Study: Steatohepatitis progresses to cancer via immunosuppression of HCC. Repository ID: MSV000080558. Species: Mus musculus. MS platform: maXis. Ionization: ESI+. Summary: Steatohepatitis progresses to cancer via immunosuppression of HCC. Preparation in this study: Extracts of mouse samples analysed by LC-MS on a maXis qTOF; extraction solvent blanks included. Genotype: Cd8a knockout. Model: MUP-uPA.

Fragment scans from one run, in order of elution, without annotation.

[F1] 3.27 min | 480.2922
86.095;839 / 180.106;482 / 185.166;999 / 200.139;361 / 213.120;236 / 213.157;256 / 217.123;477 / 227.177;442 / 228.136;251 / 228.181;241 / 247.148;241 / 252.033;231 / 328.214;276 / 364.730;266 / 375.093;301 / 477.303;241 / 478.700;236 / 480.290;839

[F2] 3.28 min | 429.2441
86.094;264 / 116.069;229 / 120.083;372 / 136.077;350 / 173.129;999 / 180.098;269 / 207.115;309 / 221.095;246 / 224.068;242 / 235.114;193 / 287.142;179 / 293.102;184 / 363.667;193 / 377.963;179 / 414.159;287 / 423.730;197 / 427.263;237 / 427.736;237

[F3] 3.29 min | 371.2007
86.096;905 / 125.069;247 / 130.064;357 / 144.071;162 / 157.133;999 / 159.090;251 / 185.133;689 / 187.110;820 / 242.116;280 / 256.130;242 / 274.143;217 / 279.143;272 / 284.137;706 / 312.676;166 / 351.154;166 / 353.143;179 / 369.165;259 / 369.222;200

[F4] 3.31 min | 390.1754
116.062;48 / 130.067;184 / 159.096;54 / 170.063;65 / 180.102;93 / 181.104;131 / 312.114;51 / 313.135;88 / 331.653;49 / 339.656;136 / 340.158;76 / 346.136;56 / 354.658;217 / 355.163;151 / 363.664;165 / 388.191;64 / 388.244;73 / 390.176;999

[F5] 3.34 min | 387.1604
130.066;236 / 131.072;72 / 134.098;110 / 138.095;73 / 170.066;80 / 180.104;999 / 181.106;173 / 229.157;67 / 273.121;68 / 305.190;82 / 306.193;97 / 339.650;82 / 354.656;125 / 355.164;95 / 384.707;135 / 385.128;73 / 385.186;128 / 385.233;103

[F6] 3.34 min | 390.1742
116.069;40 / 130.063;62 / 134.095;124 / 159.092;61 / 180.101;50 / 181.105;96 / 213.121;36 / 249.104;38 / 269.147;39 / 297.122;34 / 329.168;43 / 339.651;61 / 354.654;109 / 355.164;63 / 375.168;39 / 381.172;38 / 388.188;74 / 390.175;999

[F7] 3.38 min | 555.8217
86.093;164 / 116.070;157 / 120.079;449 / 130.055;157 / 136.074;436 / 171.074;193 / 213.126;223 / 215.136;249 / 299.145;275 / 325.149;160 / 327.136;193 / 367.169;160 / 440.216;206 / 485.480;164 / 539.302;180 / 553.250;279 / 553.761;174 / 555.827;999

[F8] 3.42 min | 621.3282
86.094;468 / 120.082;865 / 121.084;489 / 173.127;248 / 195.086;313 / 366.180;260 / 367.218;244 / 395.200;373 / 563.352;250 / 603.657;280 / 609.317;898 / 609.659;999 / 615.317;629 / 615.657;582 / 615.989;349 / 616.325;453 / 618.280;277 / 621.326;763

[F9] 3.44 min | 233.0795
113.963;61 / 121.062;64 / 133.028;43 / 154.014;38 / 172.174;51 / 178.004;61 / 189.163;64 / 194.942;86 / 195.144;127 / 201.117;69 / 202.216;71 / 209.082;71 / 224.140;58 / 229.909;66 / 233.083;999

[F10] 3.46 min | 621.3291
86.093;229 / 110.069;344 / 120.079;541 / 180.099;238 / 216.124;312 / 405.220;234 / 503.225;477 / 521.237;252 / 525.242;302 / 587.636;238 / 603.641;330 / 609.323;724 / 609.650;353 / 615.326;490 / 615.661;632 / 615.985;220 / 618.297;325 / 621.335;999

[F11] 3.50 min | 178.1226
98.970;108 / 119.001;65 / 119.047;81 / 124.086;61 / 130.998;96 / 137.024;111 / 137.048;111 / 149.020;142 / 151.014;96 / 155.031;81 / 156.028;119 / 165.065;131 / 178.125;999

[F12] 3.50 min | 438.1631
113.095;589 / 119.051;606 / 120.083;714 / 129.101;999 / 140.037;589 / 175.049;803 / 190.003;874 / 215.145;928 / 229.156;838 / 321.218;660 / 326.207;820 / 334.139;589 / 349.200;606 / 359.686;696 / 395.702;624 / 435.469;624 / 436.119;785 / 436.221;749

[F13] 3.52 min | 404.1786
86.092;196 / 130.035;108 / 132.106;127 / 172.077;144 / 184.134;180 / 202.125;153 / 214.092;118 / 229.150;134 / 292.135;121 / 315.143;121 / 332.081;137 / 343.185;114 / 363.192;118 / 384.238;131 / 386.164;111 / 387.180;111 / 402.207;150 / 404.173;999

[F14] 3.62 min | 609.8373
86.093;164 / 185.165;222 / 187.146;117 / 200.140;164 / 213.166;353 / 214.161;115 / 228.137;154 / 327.164;113 / 327.216;103 / 328.217;98 / 476.218;121 / 531.308;131 / 571.293;98 / 601.332;88 / 605.284;90 / 607.306;101 / 608.299;100 / 609.841;999

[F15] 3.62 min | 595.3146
120.080;999 / 129.104;159 / 146.120;532 / 157.104;141 / 212.116;141 / 215.129;168 / 293.182;407 / 294.192;155 / 385.215;233 / 423.210;185 / 449.227;257 / 522.773;174 / 523.281;182 / 529.739;150 / 564.513;389 / 572.282;147 / 587.305;188 / 595.314;757

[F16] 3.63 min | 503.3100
86.095;198 / 120.080;392 / 150.067;170 / 185.074;182 / 207.114;242 / 217.097;170 / 229.158;218 / 235.101;214 / 308.168;186 / 316.161;214 / 334.179;163 / 381.163;226 / 446.266;266 / 477.086;163 / 488.230;174 / 500.264;170 / 501.273;202 / 503.306;999

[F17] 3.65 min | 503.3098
86.094;258 / 116.073;196 / 120.079;387 / 136.145;234 / 169.096;186 / 211.097;215 / 213.123;205 / 229.153;191 / 230.162;191 / 252.183;196 / 316.166;535 / 328.276;201 / 334.183;464 / 413.275;196 / 424.192;205 / 470.813;287 / 500.259;220 / 503.312;999

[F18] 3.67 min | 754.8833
120.079;151 / 132.081;252 / 157.061;337 / 159.094;263 / 187.089;213 / 218.147;112 / 219.117;178 / 230.114;128 / 288.131;266 / 298.122;250 / 498.239;135 / 544.259;130 / 638.307;154 / 661.206;120 / 745.884;149 / 752.100;122 / 753.354;112 / 754.885;999

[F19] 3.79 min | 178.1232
131.004;76 / 155.026;84 / 160.121;126 / 167.023;217 / 178.120;999

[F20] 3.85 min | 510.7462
106.061;161 / 120.080;189 / 132.083;238 / 159.096;198 / 175.090;275 / 213.124;281 / 280.105;130 / 282.966;136 / 299.150;133 / 334.150;263 / 353.125;130 / 355.172;133 / 366.222;210 / 425.712;130 / 445.195;232 / 454.718;136 / 504.985;130 / 510.749;999

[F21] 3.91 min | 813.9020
120.082;196 / 161.073;82 / 205.102;95 / 212.104;106 / 237.102;98 / 294.113;82 / 354.142;109 / 382.206;119 / 425.164;83 / 482.193;161 / 579.260;87 / 664.351;96 / 692.341;112 / 693.356;109 / 805.417;432 / 806.419;230 / 811.060;86 / 813.907;999

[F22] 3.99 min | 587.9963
86.094;480 / 120.080;336 / 122.070;126 / 175.123;220 / 199.105;159 / 199.183;657 / 200.186;124 / 213.121;334 / 227.177;742 / 228.176;117 / 233.171;152 / 326.243;293 / 343.167;682 / 344.169;218 / 467.249;167 / 550.309;159 / 586.299;447 / 587.999;999

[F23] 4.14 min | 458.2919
76.041;38 / 130.070;40 / 160.114;38 / 166.160;61 / 180.070;42 / 211.108;55 / 217.156;40 / 234.120;43 / 301.176;54 / 325.207;55 / 337.012;40 / 353.228;43 / 416.172;41 / 424.274;42 / 434.871;52 / 440.273;98 / 455.227;61 / 458.291;999

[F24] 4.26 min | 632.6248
86.094;277 / 120.080;999 / 136.076;297 / 213.125;88 / 215.137;98 / 233.169;301 / 234.167;227 / 261.162;136 / 306.117;88 / 369.195;92 / 385.225;90 / 493.253;94 / 542.178;98 / 550.207;106 / 550.251;108 / 554.341;92 / 629.345;128 / 632.623;973

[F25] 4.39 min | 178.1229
91.057;105 / 119.049;260 / 137.082;60 / 149.018;53 / 150.098;70 / 163.117;49 / 166.017;109 / 167.018;60 / 178.124;999

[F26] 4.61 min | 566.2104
409.209;154 / 411.212;58 / 427.221;434 / 428.227;137 / 429.231;91 / 445.225;640 / 446.232;227 / 447.243;185 / 463.231;158 / 507.912;79 / 525.179;113 / 526.187;66 / 527.184;104 / 543.192;999 / 544.193;140 / 545.201;166 / 563.221;90 / 564.271;66

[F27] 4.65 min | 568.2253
393.211;197 / 394.215;95 / 411.224;402 / 412.230;156 / 427.222;65 / 429.233;281 / 430.235;78 / 445.227;71 / 447.241;243 / 448.246;71 / 491.180;62 / 509.190;134 / 527.200;538 / 528.203;166 / 543.190;149 / 545.210;999 / 546.214;282 / 547.210;84

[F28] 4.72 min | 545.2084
239.182;113 / 355.262;501 / 356.271;163 / 373.285;158 / 393.211;301 / 394.217;129 / 409.187;239 / 411.218;363 / 412.230;127 / 427.192;129 / 429.224;346 / 447.249;191 / 509.186;205 / 527.176;236 / 527.215;290 / 528.199;287 / 529.179;160 / 545.206;999

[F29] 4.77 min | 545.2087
351.218;137 / 355.262;544 / 373.276;263 / 393.211;312 / 409.181;258 / 411.226;375 / 411.307;172 / 412.222;157 / 429.228;252 / 429.302;861 / 430.303;140 / 445.205;135 / 447.230;126 / 478.214;183 / 478.719;129 / 527.194;581 / 528.203;295 / 545.214;999

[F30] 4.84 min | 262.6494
99.081;579 / 105.066;434 / 115.059;434 / 130.073;376 / 147.117;449 / 166.071;420 / 168.084;492 / 170.075;391 / 186.136;434 / 197.110;391 / 209.195;478 / 213.162;376 / 214.222;449 / 215.119;999 / 235.109;478 / 243.216;420 / 249.091;405 / 261.110;492

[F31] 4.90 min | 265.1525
107.085;414 / 115.056;512 / 167.092;487 / 169.069;426 / 173.080;487 / 191.151;402 / 213.085;609 / 213.166;792 / 215.122;512 / 216.125;426 / 224.127;609 / 231.171;487 / 233.131;999 / 242.138;865 / 245.149;609 / 254.149;609 / 254.202;573 / 263.155;816

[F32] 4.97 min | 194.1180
105.068;45 / 108.962;65 / 116.958;48 / 120.083;93 / 135.115;53 / 136.047;53 / 137.059;42 / 142.064;87 / 147.031;73 / 152.946;67 / 157.067;76 / 165.982;90 / 169.988;62 / 170.974;62 / 177.085;112 / 177.122;98 / 179.990;84 / 194.119;999

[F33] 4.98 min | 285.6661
157.100;101 / 161.132;94 / 197.106;158 / 197.136;85 / 206.114;147 / 215.123;366 / 224.128;571 / 233.131;527 / 234.130;85 / 242.135;836 / 251.140;823 / 254.156;122 / 260.148;999 / 263.153;243 / 263.310;124 / 272.157;710 / 274.151;170 / 283.164;307

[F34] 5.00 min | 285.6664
95.085;122 / 159.118;179 / 196.094;118 / 197.108;169 / 203.060;129 / 206.116;313 / 215.123;659 / 224.128;999 / 233.133;726 / 242.136;679 / 244.141;119 / 245.146;154 / 251.142;870 / 260.146;752 / 263.155;151 / 271.126;179 / 272.157;716 / 274.157;266

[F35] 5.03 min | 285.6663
81.067;106 / 183.083;119 / 192.106;119 / 197.111;151 / 206.116;409 / 215.120;700 / 224.124;999 / 233.132;519 / 237.079;106 / 242.137;494 / 245.143;137 / 251.140;478 / 254.151;137 / 260.146;548 / 263.150;315 / 272.133;129 / 272.157;317 / 274.158;203

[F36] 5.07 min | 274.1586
152.052;253 / 159.092;253 / 175.157;260 / 179.145;253 / 200.119;605 / 206.115;324 / 208.125;253 / 211.148;274 / 224.130;999 / 227.128;401 / 233.134;992 / 242.136;957 / 243.128;401 / 244.046;289 / 251.147;267 / 257.157;281 / 260.146;640 / 274.159;422

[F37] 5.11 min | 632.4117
161.131;265 / 251.178;292 / 284.161;333 / 355.262;999 / 371.218;469 / 373.279;795 / 380.151;272 / 397.653;319 / 429.235;856 / 447.248;836 / 465.257;700 / 466.258;428 / 494.971;326 / 539.288;380 / 615.300;299 / 629.330;843 / 630.329;578 / 632.411;680

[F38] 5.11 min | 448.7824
121.100;309 / 147.117;264 / 159.097;245 / 241.154;220 / 355.263;524 / 363.173;230 / 373.269;299 / 389.264;225 / 391.185;279 / 391.286;274 / 413.303;397 / 427.775;211 / 429.268;269 / 437.272;470 / 446.220;294 / 446.788;274 / 447.246;999 / 447.268;730

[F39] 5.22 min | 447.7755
133.064;836 / 133.105;369 / 137.042;357 / 159.112;327 / 339.260;357 / 353.244;660 / 355.250;424 / 373.274;642 / 409.265;387 / 418.258;569 / 427.263;357 / 429.235;981 / 436.269;999 / 436.761;618 / 437.272;872 / 438.288;478 / 445.219;533 / 445.261;363

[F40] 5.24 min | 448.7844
121.099;149 / 133.065;346 / 137.041;159 / 159.119;157 / 173.134;140 / 355.267;230 / 373.272;186 / 389.277;235 / 418.257;162 / 429.230;443 / 436.262;356 / 437.270;289 / 437.775;267 / 445.221;310 / 446.281;999 / 446.784;367 / 447.205;200 / 447.241;408

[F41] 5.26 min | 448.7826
133.066;389 / 221.149;181 / 271.201;208 / 353.247;199 / 355.263;553 / 373.275;190 / 413.302;314 / 418.254;248 / 427.220;256 / 429.237;597 / 430.279;230 / 437.278;305 / 445.227;190 / 446.277;875 / 446.782;619 / 447.241;999 / 447.269;981 / 448.784;199

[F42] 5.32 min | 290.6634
83.050;196 / 135.110;184 / 141.068;172 / 197.097;226 / 215.176;178 / 219.119;226 / 227.151;202 / 241.131;262 / 244.130;190 / 252.140;208 / 261.144;636 / 262.142;190 / 270.151;268 / 272.146;202 / 278.147;327 / 279.159;999 / 288.686;232 / 289.136;226

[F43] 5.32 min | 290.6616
111.971;72 / 127.078;125 / 145.105;77 / 169.020;75 / 212.105;84 / 215.118;77 / 244.094;89 / 248.215;79 / 253.066;72 / 261.143;164 / 270.146;274 / 271.211;72 / 273.140;106 / 273.200;91 / 278.140;94 / 279.159;999 / 280.155;96 / 281.144;101

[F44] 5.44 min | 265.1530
143.063;147 / 197.107;216 / 205.099;155 / 206.116;485 / 209.129;165 / 214.117;237 / 215.123;791 / 224.126;999 / 232.122;216 / 233.130;385 / 234.133;219 / 235.131;140 / 242.134;370 / 245.136;151 / 249.128;155 / 251.142;212 / 254.145;453 / 263.151;496

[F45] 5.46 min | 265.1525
107.091;154 / 200.117;166 / 206.116;280 / 215.120;999 / 215.242;154 / 216.114;146 / 222.136;195 / 223.123;313 / 224.125;317 / 225.134;207 / 233.132;901 / 234.132;260 / 242.136;313 / 243.142;166 / 251.145;398 / 254.148;386 / 260.151;158 / 263.148;199

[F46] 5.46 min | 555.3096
95.083;45 / 144.103;53 / 145.102;46 / 148.058;33 / 179.108;41 / 189.166;77 / 266.879;32 / 311.201;32 / 333.201;45 / 352.863;33 / 379.231;32 / 394.302;40 / 411.219;34 / 423.278;37 / 473.203;41 / 553.318;53 / 553.601;43 / 555.311;999

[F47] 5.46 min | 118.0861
104.016;140 / 118.087;999

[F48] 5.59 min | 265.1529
123.120;110 / 161.027;85 / 167.034;85 / 169.072;95 / 171.037;84 / 197.107;95 / 205.103;106 / 206.116;290 / 215.121;305 / 217.075;137 / 224.128;999 / 232.126;104 / 233.135;254 / 241.129;199 / 242.137;836 / 251.142;123 / 254.149;275 / 263.154;106

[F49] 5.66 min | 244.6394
167.079;69 / 170.075;123 / 174.079;72 / 177.083;147 / 179.085;82 / 181.094;104 / 185.049;182 / 206.119;196 / 207.120;104 / 215.121;155 / 219.940;125 / 224.126;952 / 232.132;84 / 233.130;999 / 234.133;82 / 235.124;65 / 242.096;67 / 242.136;989

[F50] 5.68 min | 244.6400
157.069;98 / 164.079;55 / 169.115;49 / 178.928;57 / 190.112;50 / 191.105;90 / 203.104;52 / 215.124;99 / 216.124;81 / 224.128;672 / 224.858;57 / 225.126;112 / 231.102;50 / 233.131;955 / 234.140;50 / 239.175;55 / 241.129;88 / 242.136;999

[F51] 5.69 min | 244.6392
81.069;122 / 107.084;144 / 119.086;137 / 167.074;166 / 169.070;114 / 175.100;97 / 196.106;109 / 197.104;89 / 203.108;246 / 213.104;94 / 215.120;169 / 220.086;109 / 224.127;810 / 229.199;112 / 233.131;999 / 234.137;134 / 242.104;94 / 242.134;858

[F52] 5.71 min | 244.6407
126.058;76 / 129.067;76 / 131.087;76 / 149.060;70 / 170.077;100 / 187.103;89 / 197.098;109 / 197.143;85 / 203.104;72 / 206.117;87 / 212.160;87 / 215.120;271 / 224.090;80 / 224.126;497 / 233.103;106 / 233.131;999 / 242.135;903 / 242.273;74

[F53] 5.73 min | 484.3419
95.052;28 / 230.199;36 / 235.176;34 / 335.195;130 / 337.188;28 / 343.002;27 / 353.203;111 / 354.200;34 / 355.265;58 / 431.269;33 / 438.268;28 / 438.335;45 / 439.354;28 / 446.322;33 / 447.306;28 / 461.184;29 / 465.271;50 / 484.343;999

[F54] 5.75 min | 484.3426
139.073;34 / 152.137;32 / 171.098;32 / 231.134;33 / 259.013;32 / 313.261;51 / 335.192;121 / 336.199;43 / 353.200;75 / 354.204;46 / 356.274;37 / 363.261;31 / 431.273;49 / 446.310;44 / 458.739;47 / 467.246;41 / 482.334;46 / 484.341;999

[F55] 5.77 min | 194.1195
87.043;61 / 120.079;80 / 129.068;74 / 131.003;77 / 134.994;77 / 135.042;250 / 136.936;51 / 148.976;103 / 150.094;90 / 164.967;48 / 194.121;999

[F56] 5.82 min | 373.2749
81.069;127 / 149.134;457 / 190.026;95 / 195.142;127 / 203.941;107 / 215.176;147 / 235.167;103 / 245.159;195 / 255.214;130 / 273.180;95 / 337.247;161 / 339.270;161 / 354.267;110 / 355.262;740 / 356.266;313 / 357.281;999 / 358.290;103 / 373.277;525

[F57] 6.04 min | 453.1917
124.022;49 / 133.102;59 / 187.138;50 / 189.057;46 / 197.135;49 / 236.127;49 / 237.179;50 / 246.197;52 / 282.963;69 / 294.994;60 / 325.199;66 / 340.087;49 / 374.274;50 / 414.165;77 / 421.278;62 / 451.169;57 / 451.296;119 / 453.187;999

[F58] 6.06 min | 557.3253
117.073;41 / 130.085;30 / 145.103;31 / 173.119;30 / 199.151;32 / 279.230;41 / 299.155;30 / 335.187;39 / 335.219;87 / 379.201;32 / 423.340;30 / 425.136;30 / 465.209;33 / 523.287;38 / 554.319;39 / 554.359;30 / 555.310;43 / 557.326;999

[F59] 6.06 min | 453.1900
85.067;76 / 127.083;76 / 133.103;181 / 135.118;136 / 195.112;84 / 243.136;94 / 263.139;110 / 279.124;118 / 319.112;107 / 357.216;79 / 357.285;84 / 372.207;89 / 409.048;81 / 411.228;79 / 414.305;84 / 415.274;100 / 435.228;115 / 453.192;999

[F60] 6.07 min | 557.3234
93.072;39 / 130.087;43 / 144.100;44 / 164.032;53 / 187.154;39 / 224.177;34 / 243.086;39 / 269.087;37 / 274.114;36 / 335.227;64 / 338.236;31 / 428.278;39 / 515.796;31 / 516.217;32 / 554.287;60 / 554.346;39 / 555.345;33 / 557.326;999

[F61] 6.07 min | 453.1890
95.083;76 / 109.101;80 / 121.105;97 / 123.115;92 / 160.125;78 / 175.132;92 / 201.168;87 / 217.194;99 / 285.227;71 / 299.129;97 / 343.264;76 / 373.274;194 / 399.274;76 / 410.714;76 / 413.266;109 / 451.302;135 / 451.353;80 / 453.189;999

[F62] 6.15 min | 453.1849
105.068;105 / 129.107;70 / 149.097;97 / 176.158;77 / 196.095;77 / 288.997;77 / 320.130;75 / 355.263;130 / 357.266;156 / 373.274;241 / 374.277;90 / 375.237;79 / 397.175;77 / 399.129;70 / 415.271;70 / 449.705;77 / 451.290;83 / 453.191;999

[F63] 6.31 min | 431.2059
81.068;114 / 133.037;78 / 133.066;999 / 134.065;174 / 137.045;83 / 147.067;86 / 151.074;116 / 155.148;73 / 158.108;76 / 226.175;81 / 249.140;83 / 269.172;83 / 279.129;174 / 297.137;272 / 393.280;108 / 417.151;93 / 429.205;98 / 429.262;106

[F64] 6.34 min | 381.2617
75.023;96 / 81.066;96 / 157.103;118 / 162.023;118 / 201.044;91 / 247.142;96 / 249.106;96 / 253.074;88 / 262.170;85 / 264.085;85 / 271.045;91 / 276.136;88 / 301.120;107 / 313.215;88 / 333.251;107 / 335.167;91 / 379.248;157 / 381.260;999

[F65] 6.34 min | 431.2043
133.066;999 / 149.134;59 / 169.105;59 / 189.168;78 / 196.890;58 / 201.100;56 / 260.120;113 / 295.689;58 / 297.130;199 / 298.133;91 / 373.145;61 / 393.237;59 / 401.251;66 / 402.755;58 / 412.205;63 / 412.273;87 / 415.316;59 / 429.218;115

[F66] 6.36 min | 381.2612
121.102;110 / 132.066;103 / 135.120;189 / 162.033;103 / 171.120;103 / 175.147;156 / 215.185;129 / 252.821;100 / 304.724;113 / 333.768;120 / 337.212;103 / 339.724;100 / 362.199;120 / 363.173;100 / 365.272;129 / 379.243;242 / 379.291;110 / 381.258;999

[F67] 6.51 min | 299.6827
123.122;137 / 135.079;274 / 143.086;126 / 150.055;123 / 205.095;166 / 205.121;137 / 209.119;126 / 228.921;130 / 229.136;332 / 247.131;130 / 247.146;177 / 256.152;999 / 262.234;133 / 265.152;624 / 266.155;166 / 274.160;133 / 275.035;159 / 280.263;184

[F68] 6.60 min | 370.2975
85.026;249 / 137.063;123 / 147.127;112 / 170.101;109 / 172.123;102 / 175.110;92 / 183.118;85 / 189.111;106 / 193.046;95 / 199.144;85 / 203.145;126 / 237.178;136 / 268.258;215 / 321.175;95 / 355.258;119 / 362.307;109 / 368.359;112 / 370.301;999

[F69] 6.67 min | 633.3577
129.071;33 / 130.086;55 / 144.102;66 / 165.066;33 / 196.103;36 / 215.126;30 / 219.053;40 / 231.176;40 / 263.212;32 / 272.084;37 / 300.294;40 / 301.091;31 / 318.301;329 / 357.271;48 / 432.874;31 / 474.140;42 / 629.428;35 / 633.356;999

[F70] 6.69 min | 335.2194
87.102;128 / 137.008;85 / 149.028;128 / 156.010;113 / 156.031;96 / 180.155;138 / 192.023;110 / 197.053;89 / 207.059;135 / 251.106;89 / 257.186;113 / 306.196;103 / 311.059;92 / 333.158;478 / 333.246;106 / 333.277;135 / 333.655;280 / 335.220;999

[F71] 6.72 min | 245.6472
81.063;452 / 119.088;380 / 130.045;357 / 150.140;345 / 153.095;357 / 159.124;380 / 171.084;380 / 183.067;345 / 185.052;333 / 190.101;583 / 203.039;297 / 203.059;357 / 225.131;690 / 228.114;297 / 233.132;773 / 234.141;999 / 236.136;333 / 237.135;428

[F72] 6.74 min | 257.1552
83.084;194 / 107.083;116 / 119.017;103 / 162.143;105 / 164.079;240 / 170.079;240 / 190.100;107 / 196.095;129 / 197.105;103 / 204.109;116 / 207.066;107 / 216.125;263 / 224.123;135 / 225.134;993 / 233.134;424 / 234.141;999 / 237.142;312 / 246.150;997

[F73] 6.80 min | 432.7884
149.133;98 / 171.119;88 / 339.278;94 / 357.280;879 / 358.277;138 / 395.227;371 / 396.228;103 / 403.269;109 / 411.269;92 / 412.276;999 / 412.773;132 / 413.239;513 / 414.235;98 / 415.210;121 / 421.279;733 / 421.774;197 / 422.261;94 / 431.243;668

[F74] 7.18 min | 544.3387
86.092;127 / 165.165;104 / 184.074;999 / 221.150;145 / 229.165;96 / 291.181;110 / 294.136;98 / 322.111;119 / 340.266;151 / 361.274;180 / 475.310;101 / 498.490;156 / 507.501;313 / 526.497;133 / 526.542;107 / 527.329;136 / 542.292;171 / 544.343;585
